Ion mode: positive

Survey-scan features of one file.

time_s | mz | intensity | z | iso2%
863 | 143.962 | 5.5e1 | - | -
863 | 449.268 | 5.3e1 | - | -
863 | 312.268 | 3.6e1 | - | -
863 | 543.202 | 3.0e1 | - | -
863 | 685.120 | 2.4e1 | - | -
863 | 578.206 | 2.4e1 | - | -
863 | 313.919 | 1.1e1 | - | -
863 | 115.965 | 2.2e1 | - | -
863 | 408.377 | 1.2e1 | - | -
863 | 117.963 | 1.0e1 | - | -
864 | 290.612 | 4.5e1 | - | -
864 | 314.279 | 4.4e1 | - | -
864 | 243.892 | 4.3e1 | - | -
864 | 511.229 | 1.9e1 | - | -
864 | 110.019 | 1.6e1 | - | -
864 | 101.508 | 1.2e1 | - | -
864 | 967.561 | 3.3e1 | - | -
864 | 269.102 | 1.8e1 | - | -
865 | 304.976 | 2.2e1 | - | -
865 | 989.532 | 1.4e1 | - | -
865 | 443.327 | 1.3e1 | - | -
865 | 578.557 | 1.0e1 | - | -
865 | 542.202 | 3.5e1 | - | -
865 | 182.964 | 3.3e1 | - | -
865 | 291.615 | 2.9e1 | - | -
865 | 526.444 | 1.8e1 | - | -
866 | 271.598 | 1.9e1 | - | -
866 | 641.119 | 1.8e1 | - | -
866 | 114.018 | 9.1e0 | - | -
866 | 270.602 | 2.7e1 | - | -
866 | 417.252 | 2.4e1 | - | -
866 | 486.289 | 1.5e1 | - | -
866 | 101.008 | 1.1e1 | - | -
867 | 506.259 | 3.6e1 | - | -
867 | 503.231 | 1.3e1 | - | -
867 | 101.073 | 3.1e1 | - | -
867 | 537.193 | 2.6e1 | - | -
868 | 1022.483 | 1.3e1 | - | -
868 | 615.419 | 2.1e1 | - | -
869 | 141.983 | 3.7e1 | - | -
869 | 102.127 | 1.0e1 | - | -
869 | 540.202 | 4.6e1 | - | -
869 | 182.961 | 2.5e1 | - | -
869 | 304.975 | 1.8e1 | - | -
869 | 165.995 | 1.8e1 | - | -
869 | 968.548 | 1.7e1 | - | -
869 | 1025.461 | 1.1e1 | - | -
870 | 485.286 | 4.4e1 | - | -
870 | 112.518 | 3.2e1 | - | -
870 | 639.141 | 3.0e1 | - | -
870 | 149.026 | 9.1e0 | - | -
870 | 538.197 | 2.2e1 | - | -
870 | 337.280 | 1.9e1 | - | -
871 | 140.995 | 4.1e1 | - | -
871 | 616.419 | 2.3e1 | - | -
871 | 352.325 | 1.6e1 | - | -
871 | 987.532 | 1.5e1 | - | -
871 | 579.197 | 1.3e1 | - | -
871 | 291.112 | 1.4e1 | - | -
872 | 314.285 | 3.8e1 | - | -
872 | 685.119 | 2.7e1 | - | -
872 | 245.881 | 2.0e1 | - | -
872 | 101.510 | 1.1e1 | - | -
872 | 543.200 | 3.2e1 | - | -
872 | 966.526 | 2.3e1 | - | -
872 | 758.513 | 2.0e1 | - | -
872 | 947.521 | 9.1e0 | - | -
872 | 165.988 | 8.8e0 | - | -
873 | 641.115 | 2.3e1 | - | -
873 | 271.605 | 1.8e1 | - | -
873 | 269.099 | 1.3e1 | - | -
873 | 486.288 | 1.0e1 | - | -
873 | 608.609 | 9.1e0 | - | -
873 | 302.983 | 3.8e1 | - | -
873 | 570.472 | 1.6e1 | - | -
873 | 286.913 | 1.1e1 | - | -
874 | 111.521 | 5.5e1 | - | -
874 | 561.425 | 1.3e1 | - | -
874 | 538.542 | 1.2e1 | - | -
874 | 102.129 | 9.1e0 | - | -
874 | 512.232 | 1.5e1 | - | -
874 | 272.095 | 1.2e1 | - | -
874 | 732.421 | 1.0e1 | - | -
875 | 1021.468 | 2.0e1 | - | -
875 | 284.913 | 2.0e1 | - | -
875 | 304.977 | 1.5e1 | - | -
876 | 141.983 | 3.2e1 | - | -
876 | 338.349 | 1.3e1 | - | -
876 | 186.985 | 3.7e1 | - | -
876 | 967.557 | 3.0e1 | - | -
876 | 115.966 | 2.2e1 | - | -
876 | 578.179 | 2.0e1 | - | -
876 | 313.905 | 1.0e1 | - | -
876 | 684.145 | 1.0e1 | - | -
876 | 443.340 | 9.1e0 | - | -
877 | 449.270 | 4.5e1 | - | -
877 | 314.284 | 3.5e1 | - | -
877 | 759.496 | 1.0e1 | - | -
877 | 640.123 | 1.9e1 | - | -
877 | 452.394 | 1.5e1 | - | -
877 | 511.736 | 1.5e1 | - | -
877 | 580.223 | 1.2e1 | - | -
877 | 540.704 | 1.0e1 | - | -
878 | 450.257 | 1.4e1 | - | -
878 | 165.991 | 1.2e1 | - | -
878 | 117.963 | 8.1e0 | - | -
878 | 141.001 | 4.1e1 | - | -
878 | 599.409 | 3.7e1 | - | -
878 | 245.887 | 2.8e1 | - | -
879 | 257.271 | 4.6e1 | - | -
879 | 659.292 | 4.2e1 | - | -
879 | 965.541 | 4.2e1 | - | -
879 | 485.285 | 3.1e1 | - | -
879 | 633.433 | 2.9e1 | - | -
879 | 433.239 | 2.2e1 | - | -
879 | 683.371 | 2.2e1 | - | -
879 | 669.365 | 1.7e1 | - | -
879 | 550.537 | 1.5e1 | - | -
879 | 639.136 | 3.5e1 | - | -
879 | 384.197 | 1.9e1 | - | -
879 | 966.558 | 1.8e1 | - | -
879 | 1022.466 | 1.3e1 | - | -
880 | 182.965 | 3.5e1 | - | -
880 | 655.356 | 3.2e1 | - | -
880 | 367.630 | 2.7e1 | - | -
880 | 636.298 | 2.4e1 | - | -
880 | 540.444 | 1.4e1 | - | -
880 | 968.564 | 1.1e1 | - | -
880 | 183.967 | 1.0e1 | - | -
880 | 271.095 | 5.2e1 | 2 | -
880 | 737.364 | 4.7e1 | - | -
880 | 112.515 | 2.5e1 | - | -
880 | 947.522 | 1.3e1 | - | -
881 | 616.414 | 5.7e1 | - | -
881 | 617.418 | 5.5e1 | - | -
881 | 383.189 | 4.9e1 | - | -
881 | 547.409 | 3.3e1 | 1 | -
881 | 101.075 | 2.9e1 | - | -
881 | 721.375 | 2.4e1 | - | -
881 | 578.191 | 2.4e1 | - | -
881 | 494.467 | 1.5e1 | - | -
881 | 639.316 | 4.8e1 | - | -
881 | 615.406 | 4.3e1 | - | -
881 | 140.994 | 4.2e1 | - | -
881 | 754.517 | 2.9e1 | - | -
881 | 337.278 | 2.6e1 | - | -
881 | 740.480 | 2.5e1 | - | -
881 | 811.375 | 2.3e1 | - | -
881 | 100.014 | 2.2e1 | - | -
881 | 649.416 | 2.2e1 | - | -
882 | 497.305 | 3.0e1 | - | -
882 | 660.298 | 2.4e1 | - | -
882 | 685.147 | 1.9e1 | - | -
882 | 497.311 | 3.6e1 | - | -
882 | 691.433 | 3.1e1 | - | -
882 | 728.497 | 1.5e1 | - | -
882 | 514.315 | 1.3e1 | - | -
883 | 616.405 | 5.0e1 | - | -
883 | 485.294 | 3.5e1 | - | -
883 | 290.609 | 3.5e1 | - | -
884 | 141.985 | 3.5e1 | - | -
884 | 967.558 | 2.1e1 | - | -
884 | 110.019 | 1.3e1 | - | -
884 | 552.546 | 1.3e1 | - | -
884 | 102.131 | 1.1e1 | - | -
885 | 673.438 | 6.1e1 | - | -
885 | 615.409 | 3.9e1 | - | -
885 | 600.433 | 2.3e1 | - | -
885 | 141.955 | 1.1e1 | - | -
885 | 506.250 | 3.2e1 | - | -
885 | 692.460 | 1.6e1 | - | -
885 | 158.961 | 1.5e1 | - | -
885 | 527.428 | 1.3e1 | - | -
885 | 646.642 | 1.2e1 | - | -
886 | 286.916 | 1.4e1 | - | -
886 | 691.444 | 4.3e1 | - | -
886 | 431.227 | 1.4e1 | - | -
886 | 634.429 | 9.1e0 | - | -
886 | 660.643 | 9.1e0 | - | -
887 | 284.916 | 3.2e1 | - | -
887 | 145.956 | 2.8e1 | - | -
887 | 384.188 | 2.4e1 | - | -
887 | 100.011 | 2.2e1 | - | -
887 | 965.548 | 2.0e1 | - | -
887 | 304.981 | 1.3e1 | - | -
887 | 614.542 | 1.2e1 | - | -
887 | 566.563 | 1.0e1 | - | -
887 | 674.433 | 3.0e1 | - | -
887 | 647.380 | 1.2e1 | - | -
887 | 682.115 | 9.1e0 | - | -
887 | 494.822 | 9.1e0 | - | -
887 | 554.579 | 9.1e0 | - | -
888 | 483.276 | 4.5e1 | - | -
888 | 186.979 | 3.5e1 | - | -
888 | 873.514 | 3.1e1 | 1 | -
888 | 616.416 | 3.1e1 | - | -
888 | 689.480 | 2.8e1 | - | -
888 | 537.203 | 1.6e1 | - | -
888 | 102.127 | 1.2e1 | - | -
888 | 244.882 | 1.2e1 | - | -
888 | 484.295 | 1.1e1 | - | -
888 | 619.452 | 1.1e1 | - | -
888 | 243.890 | 6.3e1 | - | -
888 | 454.237 | 1.8e1 | - | -
888 | 624.661 | 9.2e0 | - | -
889 | 312.262 | 2.1e1 | - | -
889 | 182.192 | 9.1e0 | - | -
889 | 449.267 | 3.1e1 | - | -
889 | 509.431 | 2.8e1 | - | -
889 | 241.888 | 2.0e1 | - | -
889 | 454.226 | 1.9e1 | 2 | -
889 | 532.488 | 1.7e1 | - | -
889 | 101.507 | 1.3e1 | - | -
890 | 507.263 | 5.0e1 | - | -
890 | 604.582 | 1.3e1 | - | -
890 | 484.488 | 1.2e1 | - | -
890 | 485.291 | 3.4e1 | - | -
890 | 592.586 | 1.4e1 | - | -
890 | 577.577 | 9.1e0 | - | -
891 | 314.280 | 3.2e1 | - | -
891 | 600.434 | 2.9e1 | - | -
891 | 580.579 | 1.7e1 | - | -
891 | 482.474 | 1.4e1 | - | -
891 | 648.654 | 1.3e1 | - | -
891 | 467.283 | 3.6e1 | - | -
891 | 302.988 | 2.8e1 | - | -
891 | 290.616 | 1.8e1 | - | -
891 | 433.244 | 1.8e1 | - | -
892 | 641.136 | 1.6e1 | - | -
892 | 534.495 | 1.8e1 | - | -
892 | 715.194 | 1.3e1 | - | -
893 | 141.983 | 6.3e1 | - | -
893 | 145.958 | 2.8e1 | - | -
893 | 606.598 | 1.9e1 | - | -
893 | 508.277 | 1.4e1 | - | -
893 | 508.477 | 2.2e1 | - | -
893 | 483.279 | 2.1e1 | - | -
893 | 286.906 | 1.8e1 | - | -
893 | 165.987 | 1.5e1 | - | -
893 | 312.273 | 1.3e1 | - | -
893 | 550.520 | 1.3e1 | - | -
893 | 528.332 | 9.1e0 | - | -
894 | 144.986 | 3.0e1 | - | -
894 | 337.284 | 2.5e1 | - | -
894 | 102.129 | 1.8e1 | - | -
894 | 186.983 | 4.5e1 | - | -
894 | 156.992 | 1.1e1 | - | -
894 | 567.551 | 9.8e0 | - | -
894 | 1023.455 | 9.1e0 | - | -
895 | 467.272 | 2.9e1 | - | -
895 | 639.145 | 2.1e1 | - | -
896 | 558.497 | 1.1e1 | - | -
897 | 182.965 | 5.7e1 | - | -
897 | 111.456 | 8.1e0 | - | -
897 | 616.418 | 3.6e1 | - | -
897 | 506.260 | 2.4e1 | - | -
897 | 448.268 | 2.4e1 | - | -
897 | 592.571 | 1.8e1 | - | -
897 | 113.518 | 1.0e1 | - | -
897 | 167.989 | 1.0e1 | - | -
897 | 584.458 | 8.2e0 | - | -
898 | 622.612 | 1.2e1 | - | -
898 | 264.251 | 1.1e1 | - | -
898 | 599.414 | 4.1e1 | - | -
898 | 600.428 | 2.2e1 | - | -
898 | 534.512 | 2.1e1 | - | -
898 | 113.966 | 1.9e1 | - | -
898 | 380.168 | 9.1e0 | - | -
899 | 186.978 | 4.6e1 | - | -
899 | 618.601 | 1.9e1 | - | -
899 | 263.238 | 5.6e1 | - | -
899 | 223.993 | 4.6e1 | - | -
899 | 144.988 | 3.1e1 | - | -
899 | 480.448 | 2.1e1 | - | -
899 | 281.241 | 2.0e1 | - | -
899 | 616.598 | 1.5e1 | - | -
899 | 644.572 | 1.2e1 | - | -
899 | 109.516 | 1.0e1 | - | -
900 | 508.487 | 2.3e1 | - | -
900 | 244.891 | 2.2e1 | - | -
900 | 482.466 | 2.1e1 | - | -
900 | 103.956 | 1.2e1 | - | -
900 | 639.141 | 2.7e1 | - | -
900 | 538.542 | 2.5e1 | - | -
900 | 552.533 | 1.9e1 | - | -
900 | 385.204 | 1.8e1 | - | -
900 | 457.360 | 1.6e1 | - | -
901 | 284.915 | 5.6e1 | - | -
901 | 594.594 | 2.1e1 | - | -
901 | 639.397 | 1.7e1 | - | -
901 | 646.616 | 1.3e1 | - | -
901 | 336.333 | 3.8e1 | - | -
901 | 615.406 | 3.4e1 | - | -
901 | 165.994 | 2.6e1 | - | -
901 | 520.487 | 2.0e1 | - | -
901 | 241.890 | 1.9e1 | - | -
901 | 183.969 | 1.6e1 | - | -
902 | 245.884 | 5.3e1 | - | -
902 | 568.580 | 1.8e1 | - | -
902 | 570.607 | 1.1e1 | - | -
902 | 616.423 | 3.6e1 | - | -
902 | 546.505 | 1.8e1 | - | -
902 | 550.535 | 1.8e1 | - | -
902 | 137.967 | 9.1e0 | - | -
903 | 548.519 | 2.5e1 | - | -
903 | 522.497 | 2.3e1 | - | -
903 | 535.509 | 1.4e1 | - | -
903 | 498.503 | 1.3e1 | - | -
903 | 736.461 | 4.4e1 | - | -
903 | 142.993 | 3.2e1 | - | -
903 | 453.788 | 2.7e1 | - | -
903 | 494.813 | 1.7e1 | - | -
903 | 270.096 | 1.4e1 | - | -
903 | 544.197 | 1.1e1 | - | -
904 | 730.517 | 4.5e1 | - | -
904 | 617.411 | 2.5e1 | - | -
904 | 100.958 | 2.2e1 | - | -
904 | 265.259 | 2.0e1 | - | -
904 | 676.655 | 1.2e1 | - | -
904 | 649.426 | 1.1e1 | - | -
904 | 285.908 | 1.0e1 | - | -
904 | 470.460 | 9.0e0 | - | -
904 | 145.956 | 6.2e1 | - | -
904 | 524.508 | 2.6e1 | - | -
904 | 357.299 | 1.5e1 | - | -
904 | 185.988 | 1.2e1 | - | -
904 | 649.656 | 9.1e0 | - | -
905 | 145.959 | 4.1e1 | - | -
905 | 138.983 | 3.0e1 | - | -
905 | 131.534 | 9.1e0 | - | -
905 | 541.203 | 4.4e1 | - | -
905 | 505.249 | 4.3e1 | - | -
905 | 510.492 | 3.0e1 | - | -
905 | 114.016 | 2.9e1 | - | -
905 | 616.412 | 2.5e1 | - | -
905 | 580.582 | 2.0e1 | - | -
906 | 102.126 | 1.4e1 | - | -
906 | 187.984 | 1.0e1 | - | -
906 | 449.262 | 2.0e1 | - | -
906 | 302.985 | 1.7e1 | - | -
906 | 537.535 | 1.4e1 | - | -
907 | 256.920 | 2.6e1 | - | -
907 | 286.911 | 2.5e1 | - | -
907 | 244.887 | 2.4e1 | - | -
907 | 576.556 | 2.2e1 | - | -
907 | 970.611 | 1.2e1 | - | -
907 | 484.485 | 1.2e1 | - | -
907 | 547.505 | 1.1e1 | - | -
907 | 729.492 | 1.1e1 | - | -
907 | 468.271 | 1.0e1 | - | -
907 | 552.549 | 2.4e1 | - | -
907 | 466.266 | 1.6e1 | - | -
908 | 142.991 | 3.5e1 | - | -
908 | 291.272 | 3.0e1 | - | -
908 | 309.304 | 2.5e1 | - | -
908 | 113.966 | 1.6e1 | - | -
908 | 102.509 | 1.3e1 | - | -
908 | 541.211 | 4.2e1 | - | -
908 | 110.020 | 3.3e1 | - | -
908 | 592.570 | 2.5e1 | - | -
908 | 566.559 | 2.2e1 | - | -
908 | 678.468 | 1.7e1 | - | -
908 | 111.922 | 1.6e1 | - | -
908 | 565.535 | 1.0e1 | - | -
909 | 580.569 | 2.1e1 | - | -
909 | 636.648 | 1.8e1 | - | -
909 | 618.606 | 2.2e1 | - | -
909 | 560.520 | 2.0e1 | 1 | -
909 | 548.531 | 1.8e1 | - | -
910 | 550.535 | 3.3e1 | - | -
910 | 146.983 | 2.9e1 | - | -
910 | 485.288 | 2.4e1 | - | -
910 | 156.994 | 2.1e1 | - | -
910 | 112.959 | 1.1e1 | - | -
910 | 125.969 | 1.1e1 | - | -
910 | 101.010 | 3.8e1 | - | -
910 | 117.961 | 1.8e1 | - | -
910 | 182.194 | 1.5e1 | - | -
910 | 663.678 | 1.0e1 | - | -
911 | 115.968 | 5.7e1 | - | -
911 | 538.537 | 3.1e1 | - | -
911 | 508.505 | 2.4e1 | - | -
911 | 337.275 | 2.2e1 | - | -
911 | 563.527 | 1.0e1 | - | -
911 | 532.496 | 2.4e1 | - | -
911 | 482.469 | 2.4e1 | - | -
911 | 569.583 | 1.9e1 | - | -
911 | 124.963 | 1.2e1 | - | -
911 | 866.543 | 1.2e1 | - | -
911 | 354.944 | 9.1e0 | - | -
912 | 527.553 | 1.6e1 | - | -
912 | 603.573 | 9.1e0 | - | -
912 | 284.916 | 5.1e1 | - | -
912 | 313.904 | 1.6e1 | - | -
912 | 500.520 | 9.1e0 | - | -
913 | 829.516 | 5.4e1 | - | -
913 | 245.884 | 5.0e1 | - | -
913 | 165.993 | 4.2e1 | - | -
913 | 447.246 | 2.8e1 | - | -
913 | 256.915 | 2.1e1 | - | -
